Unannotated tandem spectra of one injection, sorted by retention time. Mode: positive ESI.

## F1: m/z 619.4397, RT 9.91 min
high [over 20%]:
540.006, 619.440
mid [5 to 20%]:
123.041, 393.970, 477.988, 558.021
low [up to 5%]:
289.945, 413.980, 415.976, 455.983, 476.000, 541.002, 617.423, 617.471

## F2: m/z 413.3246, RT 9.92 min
high [over 20%]:
413.324
mid [5 to 20%]:
123.043, 195.100, 209.078
low [up to 5%]:
123.117, 144.080, 153.088, 181.081, 197.077, 223.095, 237.111, 239.086, 267.119, 411.198

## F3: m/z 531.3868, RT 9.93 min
high [over 20%]:
531.386
low [up to 5%]:
123.041, 137.059, 179.070, 181.086, 193.084, 195.100, 197.079, 209.080, 223.092, 237.110, 267.119, 529.369, 529.420

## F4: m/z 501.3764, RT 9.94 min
high [over 20%]:
501.377
mid [5 to 20%]:
123.043, 137.058, 181.084
low [up to 5%]:
165.052, 177.089, 183.062, 195.101, 197.078, 211.091, 223.093, 237.109, 255.122, 499.357

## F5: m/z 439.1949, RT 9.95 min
high [over 20%]:
137.055, 179.067, 181.081, 193.083, 195.102, 209.079, 211.094, 223.094, 237.111, 251.124, 253.105, 267.123, 436.455, 437.214

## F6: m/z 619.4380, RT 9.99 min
high [over 20%]:
540.006, 619.438
mid [5 to 20%]:
123.041, 475.986, 477.992, 558.016
low [up to 5%]:
237.111, 255.116, 289.944, 297.134, 455.982, 617.422, 617.470, 617.511

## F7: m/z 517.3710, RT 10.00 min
high [over 20%]:
517.370
mid [5 to 20%]:
123.040, 137.058, 515.445
low [up to 5%]:
177.091, 193.084, 195.099, 197.077, 211.092, 223.090, 237.113, 271.112, 515.273, 515.355

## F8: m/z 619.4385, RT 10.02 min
high [over 20%]:
619.440
mid [5 to 20%]:
123.042, 475.993, 540.005, 558.018
low [up to 5%]:
181.088, 197.076, 311.146, 393.967, 415.974, 455.991, 477.989, 617.448, 617.509

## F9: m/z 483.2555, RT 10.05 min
high [over 20%]:
123.040, 137.055, 181.084, 193.081, 209.078, 221.115, 237.108, 251.128, 267.119, 293.176, 295.153, 481.197, 481.253, 483.261

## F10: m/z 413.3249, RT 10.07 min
high [over 20%]:
413.325
mid [5 to 20%]:
123.041
low [up to 5%]:
119.007, 144.080, 163.073, 179.068, 181.085, 183.088, 193.083, 209.078, 237.112, 267.122, 411.223

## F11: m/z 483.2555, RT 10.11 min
high [over 20%]:
123.041, 137.058, 177.089, 179.074, 181.083, 195.100, 237.110, 251.127, 279.122, 295.152, 353.156, 481.194, 481.236, 481.283

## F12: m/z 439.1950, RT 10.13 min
high [over 20%]:
123.041, 177.090, 179.070, 193.083, 223.096, 237.108, 249.111, 251.125, 267.118, 307.152, 437.219, 439.197
mid [5 to 20%]:
163.073, 209.077

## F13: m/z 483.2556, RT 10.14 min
high [over 20%]:
121.063, 123.041, 177.089, 179.068, 181.085, 193.084, 209.077, 237.105, 239.091, 267.117, 293.136, 295.152, 309.173, 481.264

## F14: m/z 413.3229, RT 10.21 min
high [over 20%]:
413.325
mid [5 to 20%]:
209.078
low [up to 5%]:
121.061, 123.039, 179.105, 181.083, 193.080, 197.079, 223.095, 237.112, 249.106, 253.107, 269.135, 411.230

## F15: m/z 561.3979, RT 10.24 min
high [over 20%]:
561.397
mid [5 to 20%]:
209.077, 559.471
low [up to 5%]:
123.042, 123.118, 137.056, 181.084, 195.096, 197.080, 221.117, 237.110, 558.447, 559.330, 559.387

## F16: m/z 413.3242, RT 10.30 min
high [over 20%]:
413.325
mid [5 to 20%]:
123.041, 209.075, 223.092
low [up to 5%]:
123.081, 144.081, 181.085, 195.100, 197.075, 207.101, 281.138, 285.138, 411.192, 411.242

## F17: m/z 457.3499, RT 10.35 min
high [over 20%]:
457.350
mid [5 to 20%]:
137.059
low [up to 5%]:
121.063, 123.039, 165.052, 193.087, 195.099, 197.076, 209.080, 211.094, 237.108, 251.128, 253.103, 283.119

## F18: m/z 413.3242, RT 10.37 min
high [over 20%]:
413.322
mid [5 to 20%]:
209.079, 411.199
low [up to 5%]:
123.040, 179.102, 195.098, 211.090, 223.093, 251.090, 255.123, 267.118, 283.115, 295.152, 411.310

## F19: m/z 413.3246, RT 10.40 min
high [over 20%]:
413.324
mid [5 to 20%]:
123.042, 209.078, 237.109
low [up to 5%]:
121.065, 137.056, 179.069, 181.082, 183.064, 197.078, 251.122, 323.153, 411.201, 411.237

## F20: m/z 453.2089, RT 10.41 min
high [over 20%]:
123.041, 137.057, 163.073, 193.086, 195.098, 197.080, 209.077, 221.111, 223.090, 295.152, 323.138, 451.211, 451.242, 453.214

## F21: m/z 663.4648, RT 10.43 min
high [over 20%]:
663.466
mid [5 to 20%]:
137.055, 209.076, 329.156
low [up to 5%]:
109.099, 123.042, 153.056, 177.089, 181.083, 195.101, 237.110, 283.115, 661.461, 661.503

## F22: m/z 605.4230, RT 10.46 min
high [over 20%]:
605.425
mid [5 to 20%]:
123.040, 181.084, 197.078, 603.420, 603.496
low [up to 5%]:
193.082, 209.078, 211.094, 267.118, 307.150, 319.191, 323.137, 602.533

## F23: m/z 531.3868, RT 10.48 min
high [over 20%]:
531.386
mid [5 to 20%]:
529.456
low [up to 5%]:
123.040, 137.058, 181.085, 195.099, 197.079, 207.099, 209.077, 211.094, 255.119, 269.139, 295.118, 529.367

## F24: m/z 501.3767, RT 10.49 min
high [over 20%]:
501.378
mid [5 to 20%]:
123.041, 181.083
low [up to 5%]:
137.056, 197.077, 209.081, 235.131, 237.111, 239.124, 251.124, 255.121, 271.115, 499.335, 499.365

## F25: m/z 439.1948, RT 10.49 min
high [over 20%]:
123.041, 137.056, 165.053, 177.089, 181.086, 193.084, 195.098, 207.100, 209.078, 235.132, 237.107, 251.125, 437.182, 437.219

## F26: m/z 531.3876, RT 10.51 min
high [over 20%]:
529.461, 531.388
low [up to 5%]:
123.041, 137.057, 165.052, 181.081, 193.084, 197.078, 211.096, 223.096, 255.123, 267.120, 295.154, 529.330

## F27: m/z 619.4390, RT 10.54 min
high [over 20%]:
619.440
mid [5 to 20%]:
540.008
low [up to 5%]:
123.041, 137.054, 195.100, 209.077, 237.109, 253.107, 255.117, 295.149, 477.987, 558.020, 617.430, 617.473

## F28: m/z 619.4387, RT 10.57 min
high [over 20%]:
619.440
low [up to 5%]:
193.085, 197.078, 221.116, 237.110, 255.122, 291.153, 329.158, 477.992, 540.012, 558.021, 617.428, 617.474, 617.511

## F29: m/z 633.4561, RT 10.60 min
high [over 20%]:
633.456
mid [5 to 20%]:
631.443, 631.537
low [up to 5%]:
123.042, 137.055, 193.082, 195.100, 237.110, 255.124, 295.115, 295.151, 329.155, 571.512, 631.336

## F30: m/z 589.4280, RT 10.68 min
high [over 20%]:
589.430
mid [5 to 20%]:
123.041, 587.503, 587.551
low [up to 5%]:
137.059, 181.082, 193.086, 197.076, 237.108, 295.152, 329.160, 363.179, 531.442, 587.414

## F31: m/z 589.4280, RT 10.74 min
high [over 20%]:
589.428
mid [5 to 20%]:
123.042, 587.502, 587.547
low [up to 5%]:
137.058, 181.084, 197.079, 209.077, 237.108, 329.154, 586.478, 587.352, 587.427, 587.475

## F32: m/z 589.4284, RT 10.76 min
high [over 20%]:
589.428
mid [5 to 20%]:
123.042, 197.075, 587.498, 587.547
low [up to 5%]:
137.054, 181.083, 193.083, 209.079, 255.117, 341.157, 587.296, 587.346, 587.421

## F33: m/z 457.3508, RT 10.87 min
high [over 20%]:
457.351
low [up to 5%]:
123.042, 137.058, 165.053, 181.085, 183.060, 193.082, 209.077, 237.110, 255.120, 267.118, 269.135, 325.161, 369.188

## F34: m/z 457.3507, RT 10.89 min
high [over 20%]:
457.352
mid [5 to 20%]:
123.041, 181.084
low [up to 5%]:
137.056, 165.052, 179.071, 183.061, 197.078, 209.076, 223.092, 237.110, 255.118, 267.118, 455.223

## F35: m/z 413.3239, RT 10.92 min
high [over 20%]:
413.324
mid [5 to 20%]:
223.093
low [up to 5%]:
121.061, 123.041, 137.054, 147.004, 193.085, 207.098, 209.079, 221.113, 251.090, 255.117, 267.117, 411.201

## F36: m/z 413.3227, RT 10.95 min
high [over 20%]:
413.323
mid [5 to 20%]:
123.043, 209.077, 223.092
low [up to 5%]:
181.086, 195.092, 221.113, 235.095, 251.086, 267.121, 279.121, 343.213, 353.150, 411.306

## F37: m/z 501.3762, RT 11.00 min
high [over 20%]:
501.376
low [up to 5%]:
123.041, 181.082, 183.061, 193.087, 195.102, 197.080, 209.080, 235.129, 237.113, 295.152, 311.147, 369.186, 499.366

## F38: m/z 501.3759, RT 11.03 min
high [over 20%]:
501.375
mid [5 to 20%]:
123.042
low [up to 5%]:
179.104, 181.083, 197.081, 209.080, 211.095, 235.133, 237.110, 255.120, 311.146, 369.185, 499.252, 499.389

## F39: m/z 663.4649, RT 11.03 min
high [over 20%]:
663.465
low [up to 5%]:
123.041, 137.058, 179.065, 193.080, 197.078, 211.094, 237.109, 267.120, 329.155, 369.191, 661.356, 661.436, 661.488

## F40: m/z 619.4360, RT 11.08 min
high [over 20%]:
619.438
low [up to 5%]:
123.039, 132.986, 137.057, 181.082, 193.082, 209.080, 323.148, 539.995, 617.325, 617.377, 617.428, 617.483, 617.533

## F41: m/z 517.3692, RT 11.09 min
high [over 20%]:
517.371
mid [5 to 20%]:
515.350
low [up to 5%]:
123.040, 137.058, 181.083, 197.080, 221.116, 235.132, 237.110, 251.123, 255.121, 459.340, 515.254, 515.430

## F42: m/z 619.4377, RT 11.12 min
high [over 20%]:
619.438
low [up to 5%]:
123.043, 137.060, 181.084, 197.080, 209.079, 235.134, 311.144, 329.155, 540.002, 616.576, 617.365, 617.429, 617.547

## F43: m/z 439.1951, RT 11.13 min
high [over 20%]:
121.063, 123.040, 137.056, 163.074, 181.082, 193.084, 195.096, 197.078, 209.080, 223.092, 237.109, 251.127, 267.121, 437.219

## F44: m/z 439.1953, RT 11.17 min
high [over 20%]:
123.040, 137.057, 163.072, 181.085, 193.083, 195.097, 207.099, 209.077, 221.115, 223.094, 237.109, 251.124, 307.151, 437.237

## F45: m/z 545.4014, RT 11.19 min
high [over 20%]:
545.402
low [up to 5%]:
123.042, 137.057, 165.052, 181.082, 193.085, 197.076, 209.076, 211.094, 223.131, 295.151, 543.301, 543.395, 543.477

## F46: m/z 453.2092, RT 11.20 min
high [over 20%]:
123.042, 179.105, 209.077, 221.113, 223.092, 237.110, 249.109, 251.091, 251.123, 267.118, 295.151, 451.217, 451.253, 453.205

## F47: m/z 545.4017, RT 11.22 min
high [over 20%]:
545.401
low [up to 5%]:
123.040, 137.057, 181.081, 209.079, 223.093, 237.108, 253.138, 255.118, 267.119, 543.289, 543.389, 543.431, 543.466

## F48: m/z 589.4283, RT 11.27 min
high [over 20%]:
589.428
mid [5 to 20%]:
123.041, 587.548
low [up to 5%]:
124.047, 179.069, 193.084, 195.098, 209.078, 211.097, 221.114, 255.120, 269.138, 587.346, 587.413

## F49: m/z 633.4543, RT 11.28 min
high [over 20%]:
633.456
mid [5 to 20%]:
329.156, 631.432
low [up to 5%]:
123.040, 193.083, 195.099, 197.079, 209.077, 237.115, 255.119, 323.149, 369.189, 630.547, 631.497

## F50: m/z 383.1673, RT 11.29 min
high [over 20%]:
121.060, 123.040, 137.057, 179.102, 181.085, 183.062, 197.078, 209.078, 237.112, 253.102, 381.195
mid [5 to 20%]:
149.054, 221.119, 279.116

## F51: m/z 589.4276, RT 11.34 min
high [over 20%]:
589.428
mid [5 to 20%]:
587.547
low [up to 5%]:
123.042, 137.053, 181.081, 193.081, 195.102, 209.078, 237.109, 251.125, 255.121, 269.135, 329.157, 587.406

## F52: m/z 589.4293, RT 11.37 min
high [over 20%]:
589.429
mid [5 to 20%]:
587.553
low [up to 5%]:
123.041, 137.057, 181.083, 197.079, 209.077, 223.086, 237.112, 255.119, 323.148, 587.244, 587.354, 587.418

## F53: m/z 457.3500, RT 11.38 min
high [over 20%]:
457.349
low [up to 5%]:
123.040, 124.043, 137.058, 193.083, 195.101, 197.074, 209.081, 237.111, 255.123, 267.117, 329.147, 455.226, 455.345

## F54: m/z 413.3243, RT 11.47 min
high [over 20%]:
413.324
mid [5 to 20%]:
123.042, 209.078
low [up to 5%]:
121.061, 137.057, 139.072, 181.085, 183.065, 197.079, 207.101, 237.106, 251.090, 253.104, 411.199

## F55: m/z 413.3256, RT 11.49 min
high [over 20%]:
413.325
mid [5 to 20%]:
123.043, 209.079
low [up to 5%]:
121.063, 177.089, 181.082, 183.066, 195.099, 223.091, 251.091, 267.120, 281.135, 283.125, 411.198

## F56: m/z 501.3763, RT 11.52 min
high [over 20%]:
501.377
mid [5 to 20%]:
123.042
low [up to 5%]:
137.057, 138.066, 177.089, 181.084, 195.099, 197.079, 209.079, 221.116, 237.107, 255.120, 499.287, 499.359

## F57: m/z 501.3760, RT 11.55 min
high [over 20%]:
501.374
mid [5 to 20%]:
123.041
low [up to 5%]:
137.057, 140.081, 195.097, 197.077, 209.078, 237.112, 255.118, 295.154, 305.159, 499.218, 499.291, 499.373

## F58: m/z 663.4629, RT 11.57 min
high [over 20%]:
663.465
mid [5 to 20%]:
195.099, 660.571
low [up to 5%]:
123.040, 179.067, 181.086, 197.081, 209.076, 237.106, 249.110, 293.135, 295.151, 341.153, 661.451

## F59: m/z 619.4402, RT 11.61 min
high [over 20%]:
619.439
low [up to 5%]:
123.041, 179.069, 181.081, 195.102, 197.080, 209.081, 211.094, 219.099, 237.112, 265.108, 293.138, 329.155, 617.424

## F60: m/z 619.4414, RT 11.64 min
high [over 20%]:
619.440
low [up to 5%]:
181.085, 197.079, 237.114, 263.128, 291.156, 295.151, 329.159, 337.168, 349.160, 477.992, 617.365, 617.426, 617.471

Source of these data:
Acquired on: maXis
Preparation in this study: Fatty acids chemically coupled to amines; crude mixtures analysed by LC-MS/MS on a Bruker maXis Q-ToF in positive mode, Kinetex polar C18 column, water/acetonitrile with 0.1% formic acid gradient.
Material: synthetic N-acyl amide mixture from C17:0 fatty acid
Run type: standard
Method: LC-MS/MS positive mode, maXis Q-ToF
Dataset: Synthetic mixtures of acyl amides
Tags: acyl amides, lipid
Accession: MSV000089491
